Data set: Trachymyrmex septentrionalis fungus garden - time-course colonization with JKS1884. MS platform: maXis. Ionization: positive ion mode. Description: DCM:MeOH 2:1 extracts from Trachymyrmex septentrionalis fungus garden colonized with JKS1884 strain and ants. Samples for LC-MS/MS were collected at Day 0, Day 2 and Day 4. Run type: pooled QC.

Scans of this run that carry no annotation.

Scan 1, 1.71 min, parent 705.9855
m/z 705.9796 28; 657.9903 5; 646.0246 5; 645.0054 9; 644.0106 100; 639.9741 7; 622.0313 8; 603.0519 4; 602.0264 20; 593.9498 4; 582.0159 15; 555.0751 5; 517.9904 7; 450.0224 4; 437.9083 5; 334.9669 4

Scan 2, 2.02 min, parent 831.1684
m/z 829.0244 9; 699.0431 6; 693.9617 6; 644.0197 12; 602.0331 6; 524.9550 6; 478.9504 6; 418.0303 7; 373.9721 7; 265.1392 6; 247.1012 7; 226.9581 8; 216.0829 7; 211.0926 9; 210.1467 100; 210.0835 8; 209.1174 10; 209.0780 6; 208.1250 15; 191.0353 6; 183.1555 6; 149.0525 7

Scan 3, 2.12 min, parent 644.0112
m/z 644.0110 100; 639.9838 5; 637.9761 6; 619.9675 5; 603.0247 10; 602.0225 48; 582.0161 8; 540.0089 10; 538.0140 6; 524.8622 6; 507.0418 5; 455.9885 5; 371.9638 5; 360.2976 5; 354.9681 6; 348.9668 5; 329.9537 6; 316.1163 5; 238.1471 5; 238.0980 6; 144.9900 6; 135.0027 5

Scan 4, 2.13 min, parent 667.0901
m/z 624.0530 4; 623.0327 16; 622.0306 100; 540.0096 10

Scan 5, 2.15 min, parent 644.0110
m/z 644.0114 100; 641.4971 6; 640.0001 7; 619.9626 8; 603.0244 8; 602.0137 40; 580.9645 4; 537.9900 4; 531.1525 5; 518.0343 5; 517.9900 7; 492.9969 5; 491.9427 5; 455.9873 8; 438.1491 5; 438.0684 5; 405.8769 5; 374.9972 6; 254.9351 7; 221.0333 6; 132.9903 5

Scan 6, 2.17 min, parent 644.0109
m/z 644.0151 100; 642.0161 7; 604.0415 5; 603.0235 5; 602.0217 58; 582.0198 6; 540.0069 13; 538.0023 6; 517.9991 5; 455.9952 13; 386.0286 6; 338.9779 5; 326.9037 7; 270.9170 5; 267.9408 5; 185.9499 5; 167.9998 5; 164.9340 5

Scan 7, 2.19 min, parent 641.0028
m/z 640.9996 10; 604.0330 9; 603.0408 11; 603.0081 12; 602.0279 100; 582.0299 7; 540.0111 9; 479.0721 7; 418.7837 7; 398.9062 8; 393.9943 7; 393.9601 7; 303.1353 6; 269.9390 8; 229.1563 8; 175.0299 7; 130.1645 7

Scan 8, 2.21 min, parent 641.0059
m/z 641.0031 22; 637.9684 5; 619.9886 6; 604.0385 8; 602.0241 100; 581.9912 12; 540.0103 6; 517.9999 12; 469.0512 6; 430.0027 5; 413.9923 7; 372.1141 5; 294.9322 5; 221.9947 5

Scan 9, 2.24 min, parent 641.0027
m/z 641.0062 31; 637.9923 7; 603.0161 28; 602.0212 100; 549.1149 9; 544.9916 8; 541.0195 9; 476.9455 11; 459.9505 7; 456.8035 6; 456.0168 7; 441.0608 7; 419.0398 7; 391.0663 7; 359.2127 8; 247.0892 9; 125.9942 9

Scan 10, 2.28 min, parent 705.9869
m/z 705.9929 36; 703.9922 5; 685.9793 12; 645.0152 15; 644.0112 100; 643.9389 9; 622.0272 20; 619.9724 5; 602.0244 42; 597.9668 6; 581.9955 8; 518.9880 6; 517.9995 10; 436.9239 6; 418.9794 7; 391.9700 4; 332.1018 6; 255.9632 5; 210.9267 5; 133.9859 5; 112.0808 5

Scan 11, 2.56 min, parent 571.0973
m/z 302.0768 14; 301.0722 100; 293.0128 13

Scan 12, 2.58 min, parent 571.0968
m/z 302.0750 15; 301.0729 100; 293.0138 14; 226.0270 4

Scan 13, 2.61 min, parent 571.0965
m/z 302.0761 15; 301.0718 100; 293.0140 16

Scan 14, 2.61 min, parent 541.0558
m/z 363.0132 4; 273.0322 5; 271.0333 47; 158.0172 5; 157.0183 11; 156.0146 100; 108.0510 12

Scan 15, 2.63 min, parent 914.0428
m/z 839.6381 5; 778.8585 5; 735.5801 5; 701.0984 6; 674.8948 5; 645.0180 5; 644.0208 13; 627.0443 5; 622.0309 9; 602.0299 6; 543.0334 7; 518.0602 5; 430.1284 5; 315.0014 6; 295.0114 9; 294.1711 5; 294.0159 14; 293.2094 9; 293.0116 100; 292.1484 6; 175.0372 6; 129.0561 6

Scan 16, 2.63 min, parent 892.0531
m/z 623.0363 10; 622.0287 100; 271.0331 31; 156.0141 34; 108.0477 4

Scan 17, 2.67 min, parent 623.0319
m/z 623.0302 96; 558.0157 35; 541.0073 13; 540.0053 100; 478.9854 4; 477.9882 42; 475.9941 24; 457.9829 7; 455.9875 20; 415.9720 13; 413.9766 14; 395.9648 4; 393.9699 24; 373.9631 4; 353.9546 5; 351.9612 9; 333.9497 4; 331.9540 11; 329.9582 5; 291.9377 5; 289.9429 7

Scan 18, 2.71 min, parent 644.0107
m/z 644.0114 100; 640.9874 6; 617.9694 10; 603.0239 10; 602.0198 75; 599.9509 6; 582.0106 14; 545.9627 5; 522.8749 7; 518.0076 6; 499.1057 7; 495.1861 7; 481.9731 6; 451.8967 5; 334.0031 6; 331.9549 7; 229.9835 6; 229.9588 7

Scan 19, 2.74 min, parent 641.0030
m/z 641.0056 10; 604.0173 16; 603.0205 23; 602.0266 100; 601.9085 9; 580.0197 7; 554.2017 6; 542.0271 7; 540.0089 7; 495.0048 7; 491.0732 7; 472.9558 7; 425.2602 7; 400.0670 6; 374.9154 9; 234.9732 6; 172.0353 7; 149.0753 6

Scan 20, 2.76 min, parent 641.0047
m/z 641.0046 17; 637.9611 7; 619.9829 6; 617.9690 6; 603.0192 8; 602.0209 100; 582.0306 7; 575.9380 6; 540.0123 10; 435.9534 7; 374.8515 7; 332.8875 6; 249.0540 8; 165.0155 9; 156.1104 6

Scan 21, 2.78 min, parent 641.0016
m/z 637.9403 6; 603.0247 16; 602.0209 100; 519.9756 7; 518.0186 8; 472.9341 6; 400.9973 7; 367.1477 7; 363.9862 8; 327.0650 7; 280.0332 6; 214.1090 6; 187.0200 7

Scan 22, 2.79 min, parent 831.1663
m/z 829.0472 5; 718.9995 6; 711.4343 7; 685.0389 6; 644.0137 14; 622.0312 11; 580.1490 6; 446.8777 7; 387.9996 5; 247.0948 8; 212.0960 5; 210.1464 100; 210.0420 5; 209.1231 5; 208.1304 10; 165.0294 6

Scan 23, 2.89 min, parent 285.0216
m/z 219.0479 6; 157.0197 8; 156.0139 100; 130.0209 21; 120.0637 5; 110.0661 16; 109.0530 9; 108.0493 92

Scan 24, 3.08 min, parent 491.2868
m/z 422.0248 6; 407.6519 5; 360.9984 5; 359.9894 6; 354.2293 5; 313.1514 9; 305.9814 7; 305.1238 5; 288.9278 5; 283.0964 5; 235.1420 19; 230.1641 21; 229.1553 100; 203.0635 6; 201.0872 5; 197.0418 6; 191.1270 6; 163.0326 6; 136.0798 47; 136.0551 8

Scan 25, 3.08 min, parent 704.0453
m/z 685.9716 7; 677.9933 6; 659.9822 6; 646.0093 9; 645.0358 12; 644.0069 100; 635.9619 5; 622.0165 7; 606.5205 6; 602.0217 32; 582.0225 6; 564.9722 6; 529.2339 5; 517.9648 6; 453.9279 5; 398.9373 6; 385.2369 5; 373.0266 6; 371.9628 5; 272.0269 5; 206.0526 5; 129.0572 6

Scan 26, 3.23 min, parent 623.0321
m/z 623.0349 98; 558.0178 34; 541.0112 12; 540.0066 100; 478.9878 5; 477.9890 40; 475.9940 24; 457.9811 7; 455.9877 22; 415.9726 15; 413.9762 14; 395.9648 5; 393.9694 24; 373.9640 4; 353.9540 5; 351.9596 8; 333.9476 5; 331.9531 13; 329.9568 4; 291.9388 4; 289.9430 7; 287.9485 5

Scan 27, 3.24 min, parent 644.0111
m/z 644.0099 100; 641.0090 8; 637.9688 12; 622.0306 10; 617.9531 6; 603.0212 13; 602.0209 54; 540.0136 9; 478.0477 7; 455.8920 9; 352.1170 7; 336.1497 7; 327.9185 7; 321.0190 6; 317.2776 6; 294.1855 6; 280.9678 8; 268.9899 11; 245.9332 7; 230.1135 6; 186.9688 6; 125.9924 10

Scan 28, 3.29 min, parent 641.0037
m/z 641.0046 23; 622.0303 6; 603.0347 10; 602.0208 100; 562.0059 6; 540.0245 5; 455.9979 5; 371.9690 4; 355.2349 4; 183.0723 5; 100.1129 6

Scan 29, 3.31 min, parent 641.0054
m/z 641.0024 11; 603.0244 26; 602.0199 100; 582.0104 6; 562.9991 4; 562.0199 5; 561.9274 5; 466.1113 4; 423.9171 4; 394.3093 5; 393.9690 5; 348.0962 6; 334.9364 6; 329.0973 5

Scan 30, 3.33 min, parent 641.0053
m/z 637.9697 12; 637.9316 11; 619.9685 8; 604.0513 8; 603.0266 30; 602.0192 100; 599.9265 7; 542.8815 8; 540.0012 12; 517.9845 8; 455.9908 18; 395.9126 10; 385.1301 9; 343.0324 8; 310.9890 18; 289.0227 8; 239.9367 11; 175.0319 8; 149.9868 7

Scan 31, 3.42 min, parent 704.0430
m/z 698.3861 5; 685.9706 6; 680.0054 6; 673.0568 6; 646.0150 5; 645.0164 30; 644.0101 100; 603.0272 6; 602.0363 18; 602.0062 16; 525.0975 6; 490.9024 5; 482.4868 5; 456.0050 10; 447.1919 6; 414.9401 5; 398.8945 6; 287.1738 6; 102.0561 7

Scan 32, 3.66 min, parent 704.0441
m/z 659.0906 5; 385.0509 10; 357.0452 7; 356.0448 11; 355.0459 100; 334.0642 8; 333.0634 51

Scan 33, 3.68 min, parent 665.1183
m/z 665.1107 4; 648.1760 4; 645.1139 6; 623.0162 6; 622.0330 29; 602.0264 6; 510.1169 5; 496.5843 4; 403.0647 4; 386.0580 5; 385.0501 18; 356.0462 16; 355.0430 100; 352.0846 6; 333.0644 15; 311.0905 7; 306.1793 4; 295.1377 7; 156.0790 5

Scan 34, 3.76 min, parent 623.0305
m/z 623.0298 92; 558.0149 36; 541.0063 12; 540.0040 100; 478.9857 5; 477.9874 42; 475.9921 24; 457.9820 7; 455.9855 19; 415.9700 14; 413.9747 16; 395.9647 5; 393.9690 22; 353.9551 5; 351.9581 9; 331.9518 13; 291.9384 5; 290.9274 5; 289.9430 7; 287.9454 4; 269.9367 5

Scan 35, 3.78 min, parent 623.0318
m/z 623.0314 95; 558.0143 37; 541.0059 12; 540.0042 100; 478.9874 5; 477.9872 42; 475.9921 23; 457.9810 6; 455.9853 23; 415.9701 14; 413.9738 15; 395.9628 4; 393.9678 25; 373.9639 4; 353.9548 5; 351.9583 10; 331.9516 14; 311.9454 4; 290.9255 5; 289.9418 8; 287.9466 4; 269.9355 5

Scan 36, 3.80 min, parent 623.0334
m/z 623.0305 100; 558.0154 34; 541.0062 12; 540.0042 100; 478.9853 5; 477.9881 39; 475.9915 24; 457.9816 6; 455.9855 17; 415.9706 14; 413.9754 15; 395.9636 5; 393.9689 22; 353.9545 4; 351.9588 9; 331.9517 11; 291.9378 4; 290.9263 5; 289.9432 7; 269.9365 5

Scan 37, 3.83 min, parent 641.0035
m/z 641.0053 26; 612.2896 6; 603.0303 22; 602.0228 100; 601.9223 9; 594.0945 7; 582.0293 10; 518.0079 11; 517.1124 6; 485.8314 6; 455.0579 7; 448.8889 6; 424.9938 6; 413.9644 8; 413.2557 6; 408.9156 7; 393.8917 7; 328.8423 7; 263.1418 6

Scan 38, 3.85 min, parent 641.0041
m/z 641.0101 25; 623.0179 9; 617.9689 5; 603.0146 12; 602.0234 100; 601.9605 7; 540.0344 7; 540.0033 8; 539.8223 6; 538.0110 8; 518.0145 12; 512.2929 6; 481.1099 8; 465.9489 5; 457.0075 6; 393.9380 8; 387.0415 6; 361.0706 6; 296.8738 5; 285.9362 7; 253.0483 6; 197.1466 6

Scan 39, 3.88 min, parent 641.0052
m/z 641.0120 11; 637.9620 8; 622.7588 6; 604.0416 5; 603.0214 9; 602.4949 5; 602.0239 100; 582.0215 11; 540.0103 10; 478.0009 8; 475.9927 6; 439.7797 5; 434.7971 5; 417.0512 6; 393.9779 11; 374.9565 6; 366.0851 6; 336.1319 5; 309.9505 6; 302.1323 5; 291.9995 5; 186.1699 5

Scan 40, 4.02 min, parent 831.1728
m/z 697.9302 8; 645.0005 10; 643.9979 9; 631.0025 6; 622.0182 10; 556.0252 5; 526.0141 5; 508.8931 7; 368.9565 6; 296.1009 6; 285.9225 6; 236.1124 6; 229.0727 7; 211.1510 7; 211.1000 10; 210.1473 100; 209.0780 7; 209.0010 6; 208.1292 6; 167.0794 8; 159.9724 7

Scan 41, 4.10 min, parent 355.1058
m/z 306.0716 18; 305.0695 82; 260.1217 22; 259.1205 100; 258.1088 9; 257.0996 36; 248.0308 11; 244.0962 59; 243.0891 54; 242.0862 11; 229.0731 40; 225.0800 14; 207.0211 11; 202.1001 10; 200.0837 18; 187.0741 13; 186.0684 18; 168.0826 27; 167.0322 10; 161.0839 16; 108.0478 10; 106.0723 12

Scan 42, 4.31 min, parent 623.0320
m/z 623.0338 96; 558.0188 33; 541.0093 12; 540.0076 100; 478.9912 5; 477.9905 40; 475.9941 21; 457.9844 7; 455.9875 19; 415.9738 13; 413.9792 13; 393.9713 22; 351.9591 8; 331.9545 11; 290.9303 4; 289.9450 7

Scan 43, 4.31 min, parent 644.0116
m/z 644.0080 18; 602.0177 10; 280.2003 7; 279.1905 18; 278.1905 100; 234.1375 5; 233.1346 8; 205.1023 4

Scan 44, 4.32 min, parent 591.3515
m/z 279.1931 21; 278.1906 100; 234.1376 5; 233.1339 21

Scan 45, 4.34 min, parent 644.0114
m/z 644.0048 27; 603.0190 6; 602.0254 21; 583.0298 4; 280.1964 6; 279.1951 25; 278.1906 100; 233.1322 10

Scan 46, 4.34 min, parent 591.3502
m/z 279.1953 22; 278.1910 100; 234.1357 5; 233.1328 28

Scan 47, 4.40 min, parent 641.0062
m/z 637.9941 6; 603.0273 14; 602.0228 100; 594.8933 4; 563.0023 4; 540.0162 11; 528.7826 4; 518.0025 5; 492.7665 4; 473.0212 6; 444.7988 5; 414.9609 9; 393.9601 5; 393.2124 4; 374.9777 4; 359.2667 5; 355.8889 4; 334.2132 5; 302.1327 5; 282.9653 5; 250.9344 5; 234.9928 5

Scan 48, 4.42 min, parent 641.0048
m/z 641.0027 17; 603.0198 12; 602.0242 100; 583.0370 6; 540.0064 8; 522.8512 7; 522.0056 6; 518.0045 7; 510.2007 6; 500.1215 6; 487.1074 6; 482.9878 6; 476.0083 6; 455.9925 6; 385.1316 6; 330.2251 6; 306.9863 6; 260.9331 8; 253.1938 6; 242.9851 8

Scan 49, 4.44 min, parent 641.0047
m/z 603.0263 17; 602.0253 100; 582.0193 5; 540.0137 5; 534.9499 4; 525.9864 5; 523.1230 4; 515.9702 5; 455.9767 4; 433.0811 5; 426.8818 5; 393.9756 5; 373.9674 5; 318.1272 4; 241.0025 4; 233.0498 5; 210.1138 6; 191.0557 4; 181.1488 6; 172.0241 6; 124.0009 4; 113.0300 5

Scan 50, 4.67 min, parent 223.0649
m/z 216.9981 15; 214.9880 17; 209.0146 50; 207.0329 70; 199.0612 14; 197.0129 14; 196.0727 12; 191.9953 20; 191.0046 100; 181.0761 13; 175.9850 14; 171.0164 15; 169.0380 25; 167.9960 45; 166.9862 60; 165.0307 21; 155.9787 13; 151.0423 12; 149.0289 14; 141.0376 12; 107.0564 14

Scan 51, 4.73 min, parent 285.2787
m/z 269.0993 26; 268.0973 100; 213.1115 4; 212.1066 11; 184.1085 10

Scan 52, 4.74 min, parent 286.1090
m/z 286.1056 52; 284.2883 4; 269.0949 13; 268.0960 100; 247.0709 5; 240.1051 5; 232.9238 5; 222.9076 4; 222.0409 5; 213.1095 9; 212.1099 31; 210.8906 4; 190.0724 6; 187.0797 7; 184.1138 19; 174.0999 4; 164.0209 5; 145.0506 8; 137.0003 6; 129.0768 5; 124.1253 5; 109.0339 4

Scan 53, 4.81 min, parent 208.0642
m/z 206.1061 9; 192.1089 10; 189.1129 9; 184.1151 100; 179.0250 9; 167.0843 10; 165.1172 20; 158.9584 13; 156.0837 25; 154.0724 9; 152.0342 10; 148.0905 13; 134.0973 9; 128.0659 10

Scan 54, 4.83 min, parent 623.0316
m/z 623.0313 100; 559.0211 4; 558.0167 32; 541.0087 12; 540.0049 95; 477.9885 38; 475.9927 22; 457.9828 6; 455.9872 19; 415.9721 14; 413.9749 13; 395.9671 4; 393.9689 20; 373.9633 4; 353.9572 4; 351.9587 8; 331.9527 9; 329.9574 4; 323.1073 9; 322.1045 41; 289.9424 5; 287.9460 5

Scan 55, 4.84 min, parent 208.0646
m/z 206.1938 60; 205.0374 100; 191.1200 61; 181.0905 97; 180.0877 67; 165.1180 93; 141.9569 71; 135.0446 74; 103.0593 73

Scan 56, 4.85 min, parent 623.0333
m/z 623.0333 100; 558.0182 33; 541.0096 13; 540.0071 100; 478.9894 5; 477.9903 39; 475.9961 24; 457.9836 7; 455.9900 21; 415.9742 12; 413.9776 15; 395.9688 5; 393.9718 22; 373.9638 4; 353.9569 5; 351.9620 9; 331.9548 12; 322.1062 5; 290.9298 5; 289.9459 8; 287.9489 4

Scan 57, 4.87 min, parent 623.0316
m/z 623.0330 93; 558.0172 36; 541.0104 12; 540.0058 100; 478.9881 5; 477.9892 42; 475.9937 25; 457.9828 6; 455.9869 21; 415.9721 13; 413.9760 15; 395.9659 4; 393.9698 25; 373.9643 4; 353.9566 6; 351.9595 10; 333.9502 5; 331.9527 14; 289.9443 7; 287.9496 5; 269.9374 5; 125.9955 4

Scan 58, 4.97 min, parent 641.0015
m/z 640.9991 14; 603.0291 12; 602.0225 100; 582.0080 15; 562.0147 5; 545.2361 5; 527.2250 5; 491.2774 5; 473.0408 5; 459.8931 5; 455.9820 8; 392.9221 5; 376.0094 5; 362.8607 5; 359.0610 8; 254.9324 5

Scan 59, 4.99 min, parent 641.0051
m/z 640.9971 21; 639.2620 7; 637.9860 9; 604.0221 7; 603.0439 10; 603.0151 9; 602.0185 100; 540.0000 13; 507.0092 6; 496.0129 6; 487.1238 7; 461.0729 6; 455.9893 8; 368.9997 7; 357.1654 7; 346.1273 7; 316.9048 11; 248.9551 7; 238.1421 7; 233.0258 7; 212.1275 8; 177.0037 7

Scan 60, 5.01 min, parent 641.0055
m/z 622.0334 16; 619.9734 11; 603.0562 12; 602.0229 100; 598.1510 9; 583.0083 11; 517.9952 12; 453.9866 8; 435.9570 8; 432.2903 11; 412.8780 11; 314.8014 8; 228.0146 8; 191.0354 9; 186.0760 9

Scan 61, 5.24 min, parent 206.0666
m/z 184.1197 73; 182.0999 34; 176.1013 42; 165.1141 38; 165.0785 41; 164.1172 36; 154.0328 44; 149.0780 46; 148.1237 100; 148.0771 34; 137.1044 34; 121.0239 36; 116.9786 52

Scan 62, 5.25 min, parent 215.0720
m/z 213.1134 24; 212.1056 100; 212.0795 21; 208.0820 24; 200.0286 22; 197.0826 17; 196.1363 28; 185.0591 26; 184.1124 82; 169.0532 18; 162.0919 21; 161.0497 17; 149.9494 20; 134.0173 18; 131.9763 17; 131.9318 23; 109.0789 18; 103.0161 19; 101.0642 23; 98.9898 33; 98.0027 27; 95.0225 21

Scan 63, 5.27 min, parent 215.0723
m/z 213.0978 41; 212.1112 85; 197.0900 70; 196.1356 51; 187.1270 84; 184.1139 100; 174.0951 40; 174.0703 44; 173.0650 50; 170.1559 53; 160.0957 43; 158.1603 46; 152.0214 55; 145.0819 71; 134.0182 47; 131.0011 45; 115.0446 53; 110.1114 61; 109.1042 91; 109.0753 45; 108.9221 100; 107.0522 44
